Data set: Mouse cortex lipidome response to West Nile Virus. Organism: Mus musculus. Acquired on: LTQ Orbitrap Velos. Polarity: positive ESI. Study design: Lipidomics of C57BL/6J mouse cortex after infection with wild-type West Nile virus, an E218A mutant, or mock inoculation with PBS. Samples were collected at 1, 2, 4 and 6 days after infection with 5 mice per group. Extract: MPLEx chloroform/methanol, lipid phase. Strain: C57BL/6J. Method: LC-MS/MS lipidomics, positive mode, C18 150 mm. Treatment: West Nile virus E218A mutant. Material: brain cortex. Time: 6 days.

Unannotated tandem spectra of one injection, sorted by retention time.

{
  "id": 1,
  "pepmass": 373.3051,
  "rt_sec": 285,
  "productMz": [328.312, 233.046, 355.202, 356.172, 292.321, 357.157, 290.097, 341.381, 227.082, 228.160, 187.136, 306.273, 224.183, 308.294, 173.033, 210.194, 319.331, 225.224],
  "y": [100, 63, 48, 33, 33, 25, 23, 18, 14, 13, 11, 8, 8, 8, 7, 7, 6, 6]
}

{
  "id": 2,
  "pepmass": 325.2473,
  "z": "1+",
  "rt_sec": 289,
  "productMz": [290.164, 308.142, 307.199, 272.137, 273.135, 291.093, 255.128, 262.179],
  "y": [100, 61, 35, 22, 16, 12, 7, 3]
}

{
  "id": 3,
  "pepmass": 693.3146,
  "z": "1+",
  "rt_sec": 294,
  "productMz": [676.401, 221.107, 675.507, 508.378, 649.365, 674.869, 578.599, 657.169, 608.403, 595.456, 609.100, 368.154, 364.133, 366.116, 618.474, 484.274, 483.321, 648.632],
  "y": [100, 75, 45, 18, 14, 14, 13, 13, 12, 9, 9, 8, 8, 8, 8, 7, 7, 7]
}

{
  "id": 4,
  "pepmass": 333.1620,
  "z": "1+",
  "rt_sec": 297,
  "productMz": [315.129, 221.044, 291.235, 290.214, 270.118, 289.081, 316.187, 288.173, 275.122, 301.102, 305.079, 257.137, 273.163, 211.086, 287.189, 254.923, 298.198, 151.077],
  "y": [100, 42, 30, 15, 13, 11, 10, 10, 9, 8, 8, 8, 8, 5, 5, 5, 5, 5]
}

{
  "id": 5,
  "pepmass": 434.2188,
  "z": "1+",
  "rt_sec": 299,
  "productMz": [416.183, 263.018, 398.177, 245.072, 389.280, 322.838, 417.236, 320.920],
  "y": [100, 25, 20, 5, 3, 3, 3, 3]
}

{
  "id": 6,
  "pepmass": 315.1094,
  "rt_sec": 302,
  "productMz": [297.151, 298.215, 129.068, 128.155, 187.103, 216.094, 241.124, 196.967, 186.158, 269.046, 188.151, 296.190, 209.181, 172.171, 287.155, 171.117, 207.087, 279.217],
  "y": [100, 65, 48, 43, 40, 27, 25, 22, 22, 18, 17, 16, 15, 15, 12, 12, 12, 11]
}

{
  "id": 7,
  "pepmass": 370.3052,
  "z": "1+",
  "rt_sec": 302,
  "productMz": [328.081, 209.152, 128.954, 311.388, 95.110, 264.110, 94.025, 178.161],
  "y": [100, 22, 20, 14, 13, 13, 12, 11]
}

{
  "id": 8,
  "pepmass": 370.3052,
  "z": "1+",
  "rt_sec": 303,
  "productMz": [353.195, 352.244, 325.162, 338.351, 307.226, 289.326, 335.187, 312.229, 328.128, 299.215, 311.188, 309.357, 209.109, 169.075, 293.195, 195.081, 199.178, 267.331],
  "y": [100, 90, 61, 35, 30, 30, 23, 22, 21, 16, 14, 14, 14, 11, 10, 9, 8, 8]
}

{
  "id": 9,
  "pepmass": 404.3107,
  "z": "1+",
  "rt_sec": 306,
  "productMz": [386.199, 247.099, 386.280, 233.084, 259.206, 369.172, 206.073, 276.232, 321.136, 277.216, 368.241, 95.085, 294.238, 303.225, 387.237, 217.196, 130.997, 393.886],
  "y": [100, 37, 36, 23, 17, 13, 13, 11, 10, 9, 9, 8, 6, 6, 6, 5, 5, 5]
}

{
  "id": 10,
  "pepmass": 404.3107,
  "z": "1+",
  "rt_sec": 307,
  "productMz": [276.144, 185.048, 386.187, 341.141, 359.153, 294.253, 247.095, 228.090, 323.232, 387.221, 172.104, 368.269, 199.125, 233.016, 346.288, 212.125, 259.210, 241.118],
  "y": [100, 60, 56, 53, 48, 33, 21, 18, 15, 11, 7, 5, 5, 5, 4, 4, 4, 4]
}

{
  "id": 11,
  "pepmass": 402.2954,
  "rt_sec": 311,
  "productMz": [357.173, 339.179, 384.224, 344.229, 304.217, 366.227, 385.238, 321.101, 303.292, 357.802, 185.037, 202.149, 292.215, 135.062, 239.114, 275.176, 276.151, 233.026],
  "y": [100, 80, 28, 18, 17, 11, 9, 8, 5, 5, 4, 4, 4, 4, 3, 3, 3, 3]
}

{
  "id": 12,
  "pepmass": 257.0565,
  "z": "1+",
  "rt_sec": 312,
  "productMz": [159.004, 239.121, 238.083, 225.053, 131.067, 240.109, 226.052, 201.080, 172.065],
  "y": [100, 13, 11, 6, 6, 4, 4, 3, 2]
}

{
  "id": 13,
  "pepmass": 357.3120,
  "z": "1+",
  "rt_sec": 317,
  "productMz": [294.324, 339.198, 340.155, 276.302, 245.093, 312.271, 293.706, 115.066, 227.155, 357.313, 322.285, 311.286, 133.084, 321.318, 309.233, 325.263, 298.146, 170.086],
  "y": [100, 65, 54, 45, 44, 23, 20, 18, 14, 11, 8, 7, 7, 6, 6, 5, 5, 5]
}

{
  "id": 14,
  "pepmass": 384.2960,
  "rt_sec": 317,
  "productMz": [194.115, 180.100, 348.216, 284.147, 224.126, 115.076, 103.075, 252.105, 259.935, 101.059, 142.168],
  "y": [100, 16, 16, 13, 10, 7, 7, 6, 4, 4, 4]
}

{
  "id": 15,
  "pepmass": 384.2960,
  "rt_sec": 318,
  "productMz": [367.229, 194.008, 366.152, 284.154, 339.172, 254.090, 210.118, 348.216, 294.202, 296.163, 352.212, 326.328, 321.305, 308.260, 175.173],
  "y": [100, 29, 19, 11, 9, 6, 4, 3, 3, 3, 3, 2, 2, 2, 2]
}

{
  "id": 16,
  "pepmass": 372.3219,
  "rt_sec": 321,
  "productMz": [327.319, 354.284, 260.200, 309.276, 129.039, 242.084, 356.104, 259.158, 355.186, 296.239, 241.110, 146.981, 291.226, 340.332, 314.229, 336.220, 130.012, 148.018],
  "y": [100, 89, 80, 61, 49, 40, 33, 32, 23, 21, 17, 14, 14, 12, 10, 10, 9, 9]
}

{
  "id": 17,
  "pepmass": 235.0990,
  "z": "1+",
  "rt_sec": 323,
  "productMz": [206.059, 217.120, 152.016, 218.010, 189.216, 139.960, 179.060, 199.211, 170.028, 177.079, 207.111, 135.077, 151.158, 193.078, 149.139, 159.176, 165.157, 205.179],
  "y": [100, 89, 66, 34, 28, 21, 18, 18, 17, 14, 13, 8, 7, 6, 5, 5, 4, 4]
}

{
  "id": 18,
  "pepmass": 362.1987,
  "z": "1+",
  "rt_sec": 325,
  "productMz": [345.148, 279.088, 206.067, 344.168, 157.064, 159.170, 209.161, 223.214, 328.050, 208.051, 315.318, 299.156, 226.171],
  "y": [100, 92, 12, 8, 7, 6, 4, 4, 3, 3, 2, 2, 2]
}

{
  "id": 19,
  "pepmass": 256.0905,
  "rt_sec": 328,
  "productMz": [238.113, 239.155, 225.049, 226.169, 237.120, 227.194, 228.127, 220.183, 212.143, 210.135, 221.175, 211.035, 196.251, 186.135, 197.233, 199.007, 218.153, 198.102],
  "y": [100, 55, 44, 29, 20, 14, 12, 12, 11, 11, 10, 9, 8, 8, 6, 6, 6, 6]
}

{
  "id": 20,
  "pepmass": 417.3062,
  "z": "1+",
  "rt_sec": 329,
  "productMz": [399.168, 372.246, 354.105, 359.289, 400.255, 332.156, 385.291, 344.311, 373.459, 357.293, 289.239, 382.372, 296.285, 358.674, 309.245, 308.275, 248.249, 367.169],
  "y": [100, 64, 55, 54, 52, 26, 25, 19, 18, 17, 16, 15, 13, 13, 10, 9, 8, 8]
}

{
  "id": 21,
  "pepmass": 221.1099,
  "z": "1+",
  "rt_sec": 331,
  "productMz": [203.119, 193.081, 185.117, 171.128, 149.110, 139.020, 175.113, 172.136, 175.907, 137.042, 80.104],
  "y": [100, 43, 40, 28, 16, 16, 13, 10, 9, 6, 5]
}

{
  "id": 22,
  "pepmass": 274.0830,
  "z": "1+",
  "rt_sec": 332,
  "productMz": [257.059, 256.177, 238.096, 193.082, 232.234, 255.067, 206.097, 174.086, 199.189, 228.189],
  "y": [100, 34, 29, 22, 18, 14, 10, 9, 7, 6]
}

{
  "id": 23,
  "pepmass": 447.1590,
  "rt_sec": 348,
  "productMz": [429.257, 430.404, 428.467, 289.147, 411.193, 359.178, 99.115, 294.238, 431.177, 415.351, 419.440, 263.116, 400.269, 349.273, 223.059, 321.112, 370.435, 277.076],
  "y": [100, 89, 35, 26, 16, 16, 13, 12, 11, 9, 8, 8, 7, 6, 6, 6, 5, 5]
}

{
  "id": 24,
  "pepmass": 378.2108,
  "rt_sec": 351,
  "productMz": [361.182, 295.122, 360.207, 294.118, 208.053, 171.114, 293.150, 173.153, 249.064, 251.094, 154.120, 207.033, 206.105, 237.247, 170.122, 344.209, 221.055, 359.216],
  "y": [100, 98, 47, 28, 10, 9, 9, 8, 5, 4, 4, 3, 3, 2, 2, 2, 2, 2]
}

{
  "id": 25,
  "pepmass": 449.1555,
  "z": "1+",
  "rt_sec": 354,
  "productMz": [393.085, 337.023, 260.992, 235.083, 128.952, 233.084, 378.217, 436.750, 249.114, 266.214, 212.002, 343.207, 156.171, 238.729],
  "y": [100, 51, 23, 4, 4, 4, 4, 4, 3, 3, 2, 2, 2, 2]
}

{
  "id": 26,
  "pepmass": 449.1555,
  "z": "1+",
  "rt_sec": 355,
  "productMz": [393.026, 431.128, 432.170, 413.215],
  "y": [100, 14, 4, 2]
}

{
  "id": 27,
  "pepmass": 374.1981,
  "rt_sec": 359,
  "productMz": [374.194, 356.359, 357.166, 221.067, 257.078, 221.938, 255.071, 340.258, 149.992, 232.164, 171.114, 290.020, 170.194, 154.075, 129.046, 328.192, 181.005, 248.277],
  "y": [100, 17, 16, 10, 6, 5, 4, 3, 3, 3, 2, 2, 2, 2, 2, 2, 2, 1]
}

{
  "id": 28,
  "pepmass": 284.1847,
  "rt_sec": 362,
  "productMz": [266.275, 248.202, 213.110, 135.142, 114.150, 228.014, 212.044, 267.060, 112.034, 243.935, 111.042, 107.027],
  "y": [100, 21, 18, 16, 15, 14, 13, 10, 10, 8, 3, 3]
}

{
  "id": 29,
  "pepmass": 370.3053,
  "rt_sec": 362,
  "productMz": [334.235, 340.004, 328.081, 318.215, 353.251, 336.227, 316.228, 324.672, 108.937, 227.745, 144.860, 304.343],
  "y": [100, 21, 20, 9, 9, 5, 4, 4, 3, 3, 3, 3]
}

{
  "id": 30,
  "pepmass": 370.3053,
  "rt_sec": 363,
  "productMz": [334.276, 353.264, 352.294, 328.102, 307.243, 325.131, 294.277, 338.255, 281.040, 335.302, 316.119, 312.136, 228.062, 305.096, 306.301, 324.056, 220.056, 216.134],
  "y": [100, 66, 41, 17, 12, 11, 10, 9, 8, 8, 8, 8, 7, 6, 6, 6, 6, 5]
}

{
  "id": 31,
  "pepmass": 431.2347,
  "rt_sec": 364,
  "productMz": [320.850, 318.876, 221.041, 413.154, 208.888, 414.170, 210.920, 342.931, 222.172],
  "y": [100, 36, 19, 15, 9, 5, 3, 3, 3]
}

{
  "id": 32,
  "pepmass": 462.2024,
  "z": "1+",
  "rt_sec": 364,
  "productMz": [445.342, 220.089, 128.953, 444.362, 113.059, 264.319, 182.842],
  "y": [100, 64, 51, 41, 34, 30, 28]
}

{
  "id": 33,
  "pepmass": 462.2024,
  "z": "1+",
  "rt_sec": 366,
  "productMz": [444.274, 445.174, 399.045, 446.719, 443.407, 426.347, 364.381, 404.270, 307.028, 233.124, 410.263, 420.872, 372.179, 332.163, 277.158, 430.013, 239.898, 317.300],
  "y": [100, 93, 17, 17, 16, 13, 13, 11, 10, 9, 8, 8, 7, 7, 7, 7, 7, 6]
}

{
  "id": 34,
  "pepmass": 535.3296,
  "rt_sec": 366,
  "productMz": [224.083, 207.056, 334.235, 226.079, 500.335, 209.055, 224.124, 125.015, 489.368, 363.147, 194.116, 186.136, 221.056, 106.847, 112.149, 182.936, 281.035, 360.111],
  "y": [100, 37, 18, 16, 13, 11, 8, 7, 6, 6, 6, 6, 5, 5, 5, 5, 5, 5]
}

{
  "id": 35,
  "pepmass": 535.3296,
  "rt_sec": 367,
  "productMz": [223.995, 517.214, 294.165, 226.059, 518.303, 312.187, 292.181, 477.314, 519.172, 310.213, 206.984, 472.176, 450.014, 490.105, 500.309, 503.087, 334.286, 280.975],
  "y": [100, 49, 46, 43, 38, 38, 27, 18, 17, 15, 14, 9, 9, 9, 8, 8, 7, 7]
}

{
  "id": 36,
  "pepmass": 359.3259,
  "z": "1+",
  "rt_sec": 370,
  "productMz": [342.268, 341.243, 311.274, 185.139, 210.185, 294.330, 293.328, 211.185, 327.223, 275.015, 208.129, 277.224, 287.235, 168.049, 276.258, 323.285, 295.319, 193.124],
  "y": [100, 66, 46, 45, 39, 36, 22, 14, 11, 8, 8, 7, 7, 7, 7, 6, 6, 6]
}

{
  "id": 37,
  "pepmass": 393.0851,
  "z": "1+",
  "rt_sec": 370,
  "productMz": [337.023, 393.086, 375.204, 163.015, 239.046, 376.168, 175.015, 206.074, 151.015, 222.050],
  "y": [100, 83, 14, 4, 3, 3, 2, 2, 2, 2]
}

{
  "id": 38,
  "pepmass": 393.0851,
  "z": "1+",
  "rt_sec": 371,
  "productMz": [336.966, 375.152, 374.343, 376.195, 337.880, 357.234, 240.051, 261.161, 347.219, 171.039, 239.213, 363.285, 206.137],
  "y": [100, 82, 22, 14, 5, 5, 4, 3, 3, 3, 2, 2, 2]
}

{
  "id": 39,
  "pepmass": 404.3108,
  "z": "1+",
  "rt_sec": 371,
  "productMz": [386.199, 233.084, 387.182, 234.087, 247.099, 321.136, 304.110, 206.073, 370.156, 375.203, 221.111, 369.173, 235.081, 248.083, 218.073, 149.096, 277.216, 220.088],
  "y": [100, 55, 49, 38, 30, 28, 22, 20, 19, 18, 17, 17, 15, 8, 8, 7, 7, 7]
}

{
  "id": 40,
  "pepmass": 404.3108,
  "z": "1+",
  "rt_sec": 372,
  "productMz": [359.205, 386.171, 276.164, 294.299, 387.198, 341.124, 246.989, 228.104, 233.987, 321.115, 172.040, 233.039, 212.067, 185.048, 375.181, 323.204, 312.288, 274.155],
  "y": [100, 47, 26, 20, 19, 14, 13, 12, 8, 7, 6, 6, 6, 5, 3, 3, 3, 3]
}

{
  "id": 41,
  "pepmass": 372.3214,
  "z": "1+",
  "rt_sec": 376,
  "productMz": [296.195, 327.165, 334.179, 309.216, 354.225, 260.178, 314.234, 355.166, 356.055, 259.188, 242.193, 340.257, 129.035, 241.187, 148.134, 336.235, 344.364, 221.109],
  "y": [100, 51, 40, 32, 32, 25, 22, 20, 19, 12, 11, 8, 8, 7, 7, 7, 6, 5]
}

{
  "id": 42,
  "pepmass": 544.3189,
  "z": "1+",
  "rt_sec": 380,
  "productMz": [527.389, 221.095, 526.341, 374.118, 427.376],
  "y": [100, 5, 5, 4, 2]
}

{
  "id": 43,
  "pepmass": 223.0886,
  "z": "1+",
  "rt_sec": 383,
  "productMz": [193.169, 206.034, 205.139, 154.023, 156.195, 192.033, 154.997],
  "y": [100, 90, 71, 49, 48, 18, 17]
}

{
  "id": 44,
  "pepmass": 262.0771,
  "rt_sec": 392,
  "productMz": [262.078, 178.021, 243.211, 196.031, 244.213, 149.096, 244.169, 121.101, 149.132, 135.117, 95.085, 107.085, 145.100, 136.120, 173.132, 163.148, 147.116, 159.117],
  "y": [100, 27, 3, 3, 2, 2, 1, 1, 1, 1, 1, 1, 1, 1, 1, 1, 1, 1]
}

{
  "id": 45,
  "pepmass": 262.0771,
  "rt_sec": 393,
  "productMz": [178.023, 244.169, 243.235, 245.148, 177.209, 202.117, 180.090, 135.058, 163.115, 176.029, 233.174, 153.185, 144.965, 179.100, 147.101, 159.177, 234.247, 150.190],
  "y": [100, 80, 31, 24, 9, 7, 5, 5, 5, 5, 4, 4, 4, 3, 3, 3, 3, 3]
}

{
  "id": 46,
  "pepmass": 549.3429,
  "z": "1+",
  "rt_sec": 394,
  "productMz": [238.057, 531.476, 240.051, 530.628, 532.508, 513.398, 451.523, 517.501, 491.535, 519.701, 473.477, 490.840, 391.652, 206.960, 334.234, 444.781, 496.339, 514.328],
  "y": [100, 33, 13, 13, 11, 10, 7, 7, 5, 5, 4, 4, 4, 4, 3, 3, 3, 3]
}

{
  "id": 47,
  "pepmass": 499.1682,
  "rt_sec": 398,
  "productMz": [262.033, 260.011, 481.334, 464.360, 463.284, 347.244, 482.326, 348.242, 406.257, 289.086, 290.172, 405.265, 231.172, 115.066, 261.054, 175.079, 271.144, 233.080],
  "y": [100, 94, 33, 31, 30, 29, 25, 22, 20, 18, 16, 15, 14, 10, 9, 8, 8, 8]
}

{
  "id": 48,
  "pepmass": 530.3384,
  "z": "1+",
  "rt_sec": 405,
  "productMz": [221.026, 463.203, 347.169, 405.221, 289.106, 513.291, 512.324, 231.156, 485.400, 521.719, 349.248, 222.073, 292.216, 519.084, 498.427, 440.326, 115.011, 291.110],
  "y": [100, 61, 56, 49, 27, 19, 16, 15, 15, 12, 8, 7, 5, 5, 5, 5, 5, 4]
}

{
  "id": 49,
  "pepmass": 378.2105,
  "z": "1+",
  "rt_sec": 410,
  "productMz": [361.153, 295.117, 360.230, 346.259, 208.005, 249.110, 294.206, 171.155, 173.104, 328.230, 361.881, 154.024, 170.089, 345.299],
  "y": [100, 90, 24, 16, 11, 7, 7, 6, 5, 4, 3, 3, 3, 2]
}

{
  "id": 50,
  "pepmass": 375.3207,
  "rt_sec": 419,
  "productMz": [330.254, 343.130, 357.223, 215.104, 233.114, 221.089, 312.240, 270.275, 277.243, 294.223, 361.420, 339.283, 278.270, 358.444, 249.176, 310.330, 259.195, 202.079],
  "y": [100, 84, 82, 26, 17, 15, 14, 13, 12, 12, 9, 8, 7, 7, 7, 5, 5, 4]
}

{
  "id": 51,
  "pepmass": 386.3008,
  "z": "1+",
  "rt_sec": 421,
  "productMz": [276.142, 323.269, 368.367, 341.237, 369.225, 350.205, 294.369, 183.189, 327.157, 242.242, 339.996, 189.169, 295.177, 328.265, 214.179, 257.986, 305.236, 309.009],
  "y": [100, 80, 77, 67, 35, 33, 22, 16, 15, 13, 11, 10, 8, 7, 6, 6, 6, 5]
}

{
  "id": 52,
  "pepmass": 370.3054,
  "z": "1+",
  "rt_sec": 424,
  "productMz": [334.194, 325.178, 294.245, 352.164, 312.182, 307.178, 353.183, 328.160, 324.079, 327.207, 310.081, 289.200, 282.077, 335.204, 216.170, 242.165, 220.128, 354.080],
  "y": [100, 53, 31, 29, 21, 20, 18, 13, 8, 7, 7, 6, 6, 6, 5, 5, 4, 4]
}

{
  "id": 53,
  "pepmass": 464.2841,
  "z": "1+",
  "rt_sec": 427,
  "productMz": [446.312, 447.261, 419.209, 455.702, 334.193, 113.069, 406.180, 170.975, 428.150, 429.176, 390.427, 350.262, 401.262, 426.164, 404.441, 221.137, 157.186, 122.955],
  "y": [100, 73, 51, 45, 39, 22, 21, 17, 15, 14, 12, 10, 10, 10, 10, 8, 8, 8]
}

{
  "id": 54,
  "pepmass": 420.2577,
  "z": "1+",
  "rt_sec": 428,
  "productMz": [267.206, 220.088, 222.085, 215.128, 143.070, 154.041, 263.113, 262.051, 284.992, 114.980, 172.813, 327.296],
  "y": [100, 34, 19, 19, 11, 8, 7, 5, 5, 5, 5, 5]
}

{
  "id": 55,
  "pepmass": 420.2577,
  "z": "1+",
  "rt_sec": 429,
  "productMz": [215.010, 375.126, 402.244, 403.234, 411.756, 357.195, 276.111, 127.139, 267.176, 310.224, 339.377, 312.248, 373.732, 293.215, 388.240, 294.231, 183.042],
  "y": [100, 89, 19, 17, 16, 12, 7, 6, 6, 5, 4, 4, 3, 2, 2, 2, 2]
}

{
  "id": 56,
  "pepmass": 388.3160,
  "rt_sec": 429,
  "productMz": [388.321, 352.245, 163.075, 278.248, 279.232, 261.219, 334.202, 204.057, 252.887, 109.101, 92.867, 287.702, 191.069],
  "y": [100, 23, 23, 16, 14, 13, 12, 8, 6, 6, 5, 5, 5]
}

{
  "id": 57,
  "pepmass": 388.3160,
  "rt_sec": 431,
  "productMz": [343.134, 278.281, 296.318, 352.299, 371.190, 370.314, 325.235, 294.158, 163.136, 350.171, 207.180, 353.193, 330.336, 256.309, 143.079, 328.068, 303.056, 312.358],
  "y": [100, 85, 71, 37, 35, 25, 16, 15, 12, 9, 8, 7, 5, 5, 5, 4, 4, 4]
}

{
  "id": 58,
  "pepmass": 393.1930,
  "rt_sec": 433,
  "productMz": [375.138, 240.005, 376.142, 336.969, 357.240, 216.142, 222.022, 171.136, 215.121, 309.105, 358.241, 335.283, 154.047, 292.163, 293.128, 294.339],
  "y": [100, 53, 26, 10, 9, 7, 5, 5, 4, 4, 3, 3, 3, 3, 2, 2]
}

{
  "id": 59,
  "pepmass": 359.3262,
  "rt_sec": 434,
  "productMz": [210.089, 342.226, 341.269, 185.176, 294.223, 296.201, 211.176, 314.306, 293.153, 193.151, 324.293, 312.258, 277.281, 295.314, 168.123, 311.296, 278.340, 276.258],
  "y": [100, 89, 64, 52, 40, 34, 33, 26, 16, 16, 13, 11, 11, 9, 7, 7, 7, 6]
}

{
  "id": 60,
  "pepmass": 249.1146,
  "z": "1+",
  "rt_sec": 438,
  "productMz": [231.152, 220.153, 206.030, 220.998, 176.103, 232.252, 187.115, 203.173, 208.099, 191.147, 149.079, 240.786, 189.120, 113.135, 205.119, 179.152, 152.072, 123.052],
  "y": [100, 34, 15, 13, 13, 12, 11, 11, 8, 8, 7, 7, 6, 5, 5, 4, 4, 4]
}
